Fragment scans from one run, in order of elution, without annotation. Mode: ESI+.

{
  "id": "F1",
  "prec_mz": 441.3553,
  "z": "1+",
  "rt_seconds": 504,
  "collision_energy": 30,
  "mz": [59.0613,441.3529,389.3060,189.7757,358.1454,74.0028,105.9222,81.9026,102.0338,50.0588],
  "i": [10000,7251,2578,2571,2465,2123,2115,2036,2026,1532]
}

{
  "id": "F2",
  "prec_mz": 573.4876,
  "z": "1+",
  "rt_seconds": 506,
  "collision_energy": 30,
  "mz": [59.0613,92.0756,512.2115,150.8828,57.0707],
  "i": [10000,9502,8765,7627,7368]
}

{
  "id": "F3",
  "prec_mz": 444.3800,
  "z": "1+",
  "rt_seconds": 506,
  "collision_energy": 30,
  "mz": [59.0613,95.5954,341.5033,265.5629,95.2337,107.6154,67.8827,79.6643],
  "i": [10000,1329,1113,1042,1011,978,925,911]
}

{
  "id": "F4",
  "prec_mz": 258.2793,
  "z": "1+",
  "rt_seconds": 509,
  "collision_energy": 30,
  "mz": [98.9758,116.9862,176.9833,158.0124,158.9724,134.9964,177.0426,140.0015,258.2795,175.9851,176.0237,194.9933,177.0182,114.9830,58.0660,96.9223,135.9567,256.2623],
  "i": [10000,4966,3477,2007,1631,1414,1216,1190,1174,1088,1068,893,738,650,614,511,493,465]
}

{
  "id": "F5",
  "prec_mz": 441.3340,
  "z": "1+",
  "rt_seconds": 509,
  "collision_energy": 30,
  "mz": [59.0614,441.3329,406.7073,112.8959],
  "i": [10000,8169,4319,3940]
}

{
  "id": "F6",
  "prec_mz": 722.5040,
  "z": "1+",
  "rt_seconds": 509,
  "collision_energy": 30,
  "mz": [184.0735,89.0602,141.0716,86.0974,107.8640,179.0144,161.8728,92.0794],
  "i": [10000,1572,1132,1089,1069,1028,1003,999]
}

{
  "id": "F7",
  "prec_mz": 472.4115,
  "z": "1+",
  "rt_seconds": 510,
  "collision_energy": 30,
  "mz": [59.0613,92.0758,102.1278,329.3715,343.0078,336.7721,411.7002,136.0476,60.9009],
  "i": [10000,2937,1783,1544,1405,1365,1333,1207,1068]
}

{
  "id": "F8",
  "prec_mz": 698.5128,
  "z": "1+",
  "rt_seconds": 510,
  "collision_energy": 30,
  "mz": [184.0730,67.0549,289.6809,58.9801],
  "i": [10000,7632,7427,6455]
}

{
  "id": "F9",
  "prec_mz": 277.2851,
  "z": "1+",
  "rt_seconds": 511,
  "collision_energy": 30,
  "mz": [98.9759,146.1539,149.0235,116.9862,176.9829,132.1384,158.9723,177.0434,158.0126,57.0708,194.9931,176.0230,177.0184,134.9970,135.9564,153.9668,175.9852,92.0785],
  "i": [10000,6782,6045,4316,4111,3420,2223,2007,1615,1606,1478,1416,1246,1168,1134,1050,1019,909]
}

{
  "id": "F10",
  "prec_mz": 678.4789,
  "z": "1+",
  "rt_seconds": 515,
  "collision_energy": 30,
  "mz": [184.0734,89.0603,524.7814,92.0787,133.0867,433.4742,479.5635,378.1042,82.0985],
  "i": [10000,8945,6562,6069,5215,5151,5151,5020,4326]
}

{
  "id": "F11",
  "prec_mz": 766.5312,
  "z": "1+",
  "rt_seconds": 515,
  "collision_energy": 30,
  "mz": [184.0743,89.0602,84.0884,444.2001,57.0708],
  "i": [10000,4900,2339,2144,1863]
}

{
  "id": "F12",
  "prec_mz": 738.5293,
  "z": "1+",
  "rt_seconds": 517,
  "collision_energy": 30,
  "mz": [549.4857,550.4928,184.0734,95.0861,649.5181,81.0706,274.8701,271.9236,280.9107,296.0682,141.9319],
  "i": [10000,6396,4568,4397,3228,2983,2974,2876,2825,2820,2793]
}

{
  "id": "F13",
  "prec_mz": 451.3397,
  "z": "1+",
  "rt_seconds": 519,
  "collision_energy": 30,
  "mz": [59.0613,92.0771,451.3433,284.8209,407.8372,88.1128,86.0236,77.1023,75.0196],
  "i": [10000,6821,4966,4871,4553,4375,3816,3494,3428]
}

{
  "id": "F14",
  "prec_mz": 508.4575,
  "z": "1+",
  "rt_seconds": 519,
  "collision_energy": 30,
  "mz": [89.0605,59.0613,133.0859,316.8878,90.1197,393.0876,72.9248],
  "i": [10000,8877,5869,5352,5278,5181,4495]
}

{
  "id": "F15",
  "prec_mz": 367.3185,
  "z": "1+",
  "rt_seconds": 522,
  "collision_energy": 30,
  "mz": [367.3189,104.9931,92.0766,120.9669,170.0722],
  "i": [10000,2917,2056,2036,1646]
}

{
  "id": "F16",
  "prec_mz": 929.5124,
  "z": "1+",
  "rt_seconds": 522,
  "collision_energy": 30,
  "mz": [286.9902,92.0773,929.5033,95.0858,417.9258,261.3012,184.9737,243.1330],
  "i": [10000,1777,1631,740,692,676,621,603]
}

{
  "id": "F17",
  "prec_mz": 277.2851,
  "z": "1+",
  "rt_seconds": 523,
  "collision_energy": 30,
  "mz": [98.9759,146.1540,149.0233,116.9862,176.9830,132.1385,177.0434,194.9933,158.9725,134.9965,176.0229,177.0185,153.9672,57.0707,195.9895,135.9569,159.0076,158.0126],
  "i": [10000,5996,4958,4507,2732,2490,2313,1766,1677,1405,1320,1237,1123,1071,986,963,950,892]
}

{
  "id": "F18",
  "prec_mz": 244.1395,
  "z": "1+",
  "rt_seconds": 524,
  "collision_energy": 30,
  "mz": [119.0192,98.9757,142.0349,160.0455,161.0661,104.9927,178.9599,137.0293,116.9862,179.0762,161.0405,101.0089,80.9484,101.9502,158.0121,124.0869,144.0317,162.0674],
  "i": [10000,7974,6865,6714,5322,4094,3496,3184,3110,2791,2690,2671,2462,2360,2283,1825,1737,1517]
}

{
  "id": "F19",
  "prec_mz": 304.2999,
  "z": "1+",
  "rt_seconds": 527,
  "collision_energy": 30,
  "mz": [304.2996,102.0918,202.0430,158.1098,150.0829,91.0545,91.0380],
  "i": [10000,1304,1156,1138,1082,1032,1022]
}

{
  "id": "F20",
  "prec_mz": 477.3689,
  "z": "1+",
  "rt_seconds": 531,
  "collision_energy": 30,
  "mz": [59.0614,88.1124,145.0389,92.0791,222.1430,172.8596,365.2231,132.0592,71.9855],
  "i": [10000,1476,1030,988,972,916,911,850,710]
}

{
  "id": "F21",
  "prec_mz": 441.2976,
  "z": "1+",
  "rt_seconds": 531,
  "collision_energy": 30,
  "mz": [92.0758,59.0613,441.2956,92.0810,125.9870,196.0205,53.9334,57.0708],
  "i": [10000,9219,6411,4753,4568,4541,4136,3499]
}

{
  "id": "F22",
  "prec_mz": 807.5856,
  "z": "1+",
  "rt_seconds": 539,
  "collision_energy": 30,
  "mz": [59.0613,184.0733,207.9984,86.0972,577.5205,341.3049,120.9670,109.1017,95.0860,625.5121,71.0862,93.0702,110.0216,57.0708,623.5003,340.1788,60.0815,79.0551],
  "i": [10000,6880,1092,674,590,526,452,398,380,362,353,320,319,319,296,273,267,257]
}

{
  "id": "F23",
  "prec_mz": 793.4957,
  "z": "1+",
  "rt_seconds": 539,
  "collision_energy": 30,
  "mz": [198.9742,793.4957,184.0735,92.0758,86.0968,216.9873,71.0866,780.3033,196.8142,92.0808,83.0862],
  "i": [10000,3430,3416,1061,837,787,646,579,479,477,475]
}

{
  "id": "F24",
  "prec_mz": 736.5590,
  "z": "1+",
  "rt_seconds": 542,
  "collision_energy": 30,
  "mz": [184.0733,185.0766,86.0971,92.0784,125.0004,186.0774,60.0817,549.4866],
  "i": [10000,571,493,263,181,131,120,117]
}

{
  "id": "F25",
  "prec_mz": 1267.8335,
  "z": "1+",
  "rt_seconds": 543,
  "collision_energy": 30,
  "mz": [184.0733,92.0787,1098.8135,907.0914,248.0897,195.1852],
  "i": [10000,8359,6289,6240,6235,4861]
}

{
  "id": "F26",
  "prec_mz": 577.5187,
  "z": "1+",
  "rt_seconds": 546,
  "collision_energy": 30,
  "mz": [95.0861,57.0708,577.5174,81.0705,83.0861,97.1017,71.0863,69.0707,85.1017,109.1019,121.1012,67.0550,59.0611,112.1506,135.1165,205.1181,129.9780,218.9414],
  "i": [10000,9990,8545,8491,8345,7734,6992,6567,6064,5952,5366,4785,3159,3093,3049,2805,2720,2588]
}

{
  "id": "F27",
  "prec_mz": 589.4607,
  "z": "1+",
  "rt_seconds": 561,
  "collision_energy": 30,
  "mz": [59.0613,89.0602,71.0863,133.0863,60.0647,247.2048,57.0707,92.0768,215.0096,579.1089,85.1021,255.0826],
  "i": [10000,422,330,237,208,146,137,133,119,112,112,107]
}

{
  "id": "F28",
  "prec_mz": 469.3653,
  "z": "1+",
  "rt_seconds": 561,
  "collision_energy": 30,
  "mz": [92.0804,92.0750,469.3718,173.7896,397.8475,227.8685,281.0282,279.1644,264.1602,223.0387,108.1254],
  "i": [10000,9912,9224,5645,5400,5371,5229,4990,4941,4834,4714]
}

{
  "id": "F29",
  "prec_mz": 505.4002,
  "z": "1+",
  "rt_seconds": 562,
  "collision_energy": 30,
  "mz": [59.0613,345.9002,95.0814,281.2790,88.1126,222.0107,108.1213,257.2586,205.9396],
  "i": [10000,634,597,572,560,527,523,515,457]
}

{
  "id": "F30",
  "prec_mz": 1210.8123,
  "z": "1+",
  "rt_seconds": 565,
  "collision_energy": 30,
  "mz": [259.1692,260.1726,203.1066,219.1741,184.0736,415.1758,188.0832,92.0773,217.1577,146.9813,471.2386,86.0970,563.2308,163.1114,259.1407,464.8825,204.1120],
  "i": [10000,1606,1316,423,384,364,273,217,201,198,168,145,140,130,114,110,109]
}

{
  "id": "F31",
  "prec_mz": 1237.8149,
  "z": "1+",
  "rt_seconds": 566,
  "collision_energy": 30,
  "mz": [264.2686,265.2720,282.2794,252.2688,604.6039,605.6064,274.0923,586.5907,184.0730,283.2829,236.2381,92.0758,121.0293,179.0350,146.9814,253.2724,86.0972,766.6513],
  "i": [10000,2039,1041,944,752,520,497,424,371,299,281,262,261,238,232,222,216,205]
}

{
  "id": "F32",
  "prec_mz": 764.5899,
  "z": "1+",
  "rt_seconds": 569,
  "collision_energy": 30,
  "mz": [184.0733,185.0769,86.0971,95.0861,81.0706,623.5031,124.9999,339.2895,67.0550,146.9816,83.0863,577.5192,93.0705,109.1014,97.1018,69.0707,71.0863,57.0708],
  "i": [10000,646,602,276,221,213,209,206,202,185,183,170,155,153,137,132,130,129]
}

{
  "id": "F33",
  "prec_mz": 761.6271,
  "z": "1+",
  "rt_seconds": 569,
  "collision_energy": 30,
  "mz": [184.0733,86.0971,577.5176,185.0767,95.0861,81.0706,623.5023,339.2882,125.0001,57.0709,578.5232,69.0707,83.0862,71.0864,67.0551,97.1018,121.1012,109.1016],
  "i": [10000,602,401,398,342,285,263,244,218,194,191,186,184,181,175,169,162,157]
}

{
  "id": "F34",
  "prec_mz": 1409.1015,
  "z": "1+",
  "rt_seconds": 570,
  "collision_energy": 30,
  "mz": [184.0733,185.0770,125.0000,706.5377,104.1073,98.9847],
  "i": [10000,590,544,163,161,160]
}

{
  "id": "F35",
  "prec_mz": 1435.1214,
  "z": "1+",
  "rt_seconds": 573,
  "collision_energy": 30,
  "mz": [184.0733,125.0000,185.0771,732.5495,198.0888],
  "i": [10000,457,455,178,105]
}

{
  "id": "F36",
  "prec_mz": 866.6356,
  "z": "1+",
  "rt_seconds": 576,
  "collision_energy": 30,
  "mz": [184.0734,86.0970,185.0769,146.9818,522.5227,102.1282,376.2251,125.0004,162.9559,82.0018,71.0861,61.0354,85.1021],
  "i": [10000,1002,657,506,467,274,215,212,188,184,168,141,137]
}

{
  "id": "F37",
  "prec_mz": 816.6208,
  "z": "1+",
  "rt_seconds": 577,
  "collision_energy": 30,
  "mz": [184.0734,86.0971,185.0769,125.0000,758.5699,104.1075],
  "i": [10000,584,579,241,132,114]
}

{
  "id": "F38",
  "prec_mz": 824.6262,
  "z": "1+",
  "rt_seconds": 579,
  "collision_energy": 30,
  "mz": [184.0734,86.0971,185.0775,125.0001,104.1073,60.0817,92.0762,146.9816],
  "i": [10000,716,563,269,200,142,132,124]
}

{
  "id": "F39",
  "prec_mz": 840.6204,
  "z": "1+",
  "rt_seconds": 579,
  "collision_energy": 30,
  "mz": [184.0734,86.0971,185.0768,146.9819,125.0002,81.0706,71.0862,95.0861,92.0743,92.0802,653.5494,60.0817,655.5630,104.1073],
  "i": [10000,848,445,367,253,219,211,184,155,128,121,121,116,110]
}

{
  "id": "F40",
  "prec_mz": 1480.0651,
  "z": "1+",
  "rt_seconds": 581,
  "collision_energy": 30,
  "mz": [184.0733,125.0000,185.0770,758.5681,759.5725],
  "i": [10000,533,533,271,126]
}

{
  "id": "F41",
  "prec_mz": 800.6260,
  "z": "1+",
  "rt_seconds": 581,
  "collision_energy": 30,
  "mz": [184.0734,86.0972,185.0768,125.0001,104.1076,162.9558,57.0708,186.0789,71.0864,146.9814,81.0707,60.0817,338.0807,112.8962],
  "i": [10000,948,831,214,168,162,152,150,149,142,130,110,105,103]
}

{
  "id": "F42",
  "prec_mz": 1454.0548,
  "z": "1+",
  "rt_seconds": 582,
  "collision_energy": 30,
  "mz": [184.0733,185.0770,125.0000,732.5510],
  "i": [10000,545,511,234]
}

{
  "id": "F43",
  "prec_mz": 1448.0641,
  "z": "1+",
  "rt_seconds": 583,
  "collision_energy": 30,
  "mz": [184.0734,359.2582,185.0769,125.0001,364.2606,360.2611,266.2840,131.0855,365.2646,105.0703,121.1017,119.0857,267.2891,758.5679,117.0703,104.1072],
  "i": [10000,723,545,490,379,371,175,158,157,141,131,121,118,112,112,107]
}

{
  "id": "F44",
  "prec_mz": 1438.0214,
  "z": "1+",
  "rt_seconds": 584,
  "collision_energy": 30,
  "mz": [184.0734,575.5028,359.2582,576.5049,364.2610,185.0768,125.0001,121.1014,109.1016,360.2614,266.2838,107.0859,131.0861,135.1167,105.0702,146.9820,117.0698,279.2671],
  "i": [10000,3103,1141,1078,556,538,468,363,362,319,295,241,233,223,212,171,171,164]
}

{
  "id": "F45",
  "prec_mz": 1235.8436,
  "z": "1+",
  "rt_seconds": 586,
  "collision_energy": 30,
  "mz": [92.0794,146.9821,184.0734,927.2059,917.7704,152.8728],
  "i": [10000,7085,6724,6055,5967,4792]
}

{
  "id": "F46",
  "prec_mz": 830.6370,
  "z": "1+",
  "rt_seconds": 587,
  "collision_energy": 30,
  "mz": [184.0733,86.0971,146.9817,185.0763,647.5022,649.5134,92.0780,124.9998,88.1128,95.0860,648.5046,186.0779,83.0864],
  "i": [10000,1160,984,590,435,277,240,207,162,158,134,116,103]
}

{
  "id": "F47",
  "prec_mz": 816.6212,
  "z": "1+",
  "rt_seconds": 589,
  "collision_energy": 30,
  "mz": [184.0734,86.0971,185.0771,71.0863,104.1073,125.0002,81.0707,57.0707,95.0860,83.0862,92.0767,85.1019,146.9820,629.5479,758.5676,60.0817],
  "i": [10000,906,626,184,168,151,144,130,127,126,120,116,116,106,105,100]
}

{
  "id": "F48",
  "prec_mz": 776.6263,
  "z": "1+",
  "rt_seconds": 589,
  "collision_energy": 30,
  "mz": [184.0733,185.0769,86.0970,186.0777,125.0001,60.0817,104.1076,71.0863,57.0708,81.0705,637.5210,87.1004],
  "i": [10000,1102,769,290,277,191,161,146,119,112,109,105]
}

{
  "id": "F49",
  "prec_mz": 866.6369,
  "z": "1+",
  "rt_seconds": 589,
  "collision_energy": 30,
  "mz": [184.0734,86.0971,185.0768,125.0002,92.0760,102.1281,118.1228,104.1072,515.1684],
  "i": [10000,789,410,267,225,225,137,117,102]
}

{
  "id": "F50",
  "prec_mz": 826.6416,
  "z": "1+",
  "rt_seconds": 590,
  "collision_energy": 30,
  "mz": [184.0734,59.0613,86.0971,185.0767,102.1281,92.0793,124.9999,60.0816,95.0861,104.1073,625.5148,92.0742,773.6870,58.0662,93.0388],
  "i": [10000,801,635,603,397,251,240,197,190,182,161,159,155,131,127]
}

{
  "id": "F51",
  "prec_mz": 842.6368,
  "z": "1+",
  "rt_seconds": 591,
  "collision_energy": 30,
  "mz": [184.0733,86.0971,185.0771,102.1284,125.0001,104.1075,60.0817,785.5922],
  "i": [10000,635,612,230,183,180,129,103]
}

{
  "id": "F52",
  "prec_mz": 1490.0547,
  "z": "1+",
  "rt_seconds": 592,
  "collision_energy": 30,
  "mz": [184.0734,185.0771,125.0001,601.5188,625.5172,146.9819,341.3051,198.0891,361.2750,681.4816,626.5219,104.1076,186.0773,364.2603,602.5223,385.2732],
  "i": [10000,571,503,266,265,233,212,166,134,133,128,127,122,121,119,111]
}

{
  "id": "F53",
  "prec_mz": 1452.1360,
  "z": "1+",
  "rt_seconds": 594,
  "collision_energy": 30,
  "mz": [184.0733,185.0768,125.0000,718.5763,734.5663,104.1074,198.0894],
  "i": [10000,550,465,193,144,121,118]
}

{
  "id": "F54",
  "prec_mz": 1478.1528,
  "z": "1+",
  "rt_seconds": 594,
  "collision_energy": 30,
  "mz": [184.0733,185.0769,125.0000,718.5746,198.0891,104.1074,760.5840],
  "i": [10000,540,480,159,140,130,119]
}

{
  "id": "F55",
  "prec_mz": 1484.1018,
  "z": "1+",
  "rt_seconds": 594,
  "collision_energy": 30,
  "mz": [184.0733,125.0000,185.0769,760.5818,146.9816,186.0778,104.1074],
  "i": [10000,565,565,144,117,116,102]
}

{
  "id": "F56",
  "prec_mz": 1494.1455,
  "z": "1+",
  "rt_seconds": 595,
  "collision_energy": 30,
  "mz": [184.0733,185.0768,124.9999,760.5825,734.5684,198.0893,104.1075],
  "i": [10000,535,480,157,143,143,119]
}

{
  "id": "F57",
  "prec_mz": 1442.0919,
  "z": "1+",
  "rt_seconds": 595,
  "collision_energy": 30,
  "mz": [184.0734,185.0768,125.0000,718.5735,104.1074],
  "i": [10000,574,504,200,101]
}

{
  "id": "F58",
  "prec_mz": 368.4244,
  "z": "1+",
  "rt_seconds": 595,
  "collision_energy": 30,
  "mz": [368.4251,129.0548,111.0445,92.0748,71.0864,57.0709,101.0604,147.0654,268.2625,143.8945,121.0168,193.9421,102.1286,95.0862],
  "i": [10000,1065,893,712,568,466,458,455,453,449,434,434,430,400]
}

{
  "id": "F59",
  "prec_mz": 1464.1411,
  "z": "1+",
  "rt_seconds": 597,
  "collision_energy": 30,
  "mz": [184.0733,185.0769,125.0000,760.5813,186.0778],
  "i": [10000,645,492,167,122]
}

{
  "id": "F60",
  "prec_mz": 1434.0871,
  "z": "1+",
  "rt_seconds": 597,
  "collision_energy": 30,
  "mz": [184.0734,125.0000,185.0769,760.5807],
  "i": [10000,526,431,249]
}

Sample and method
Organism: Homo sapiens
MS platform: Thermo Q Exactive Orbitrap
This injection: genotype: IFITM3 overexpression; strain: THP1; material: cultured cells; chromatography: Reversed phase; ACQUITY UPLC HSS T3 (150 x 2.1mm,1.8um); group: THP1 Oe-IFITM3
Data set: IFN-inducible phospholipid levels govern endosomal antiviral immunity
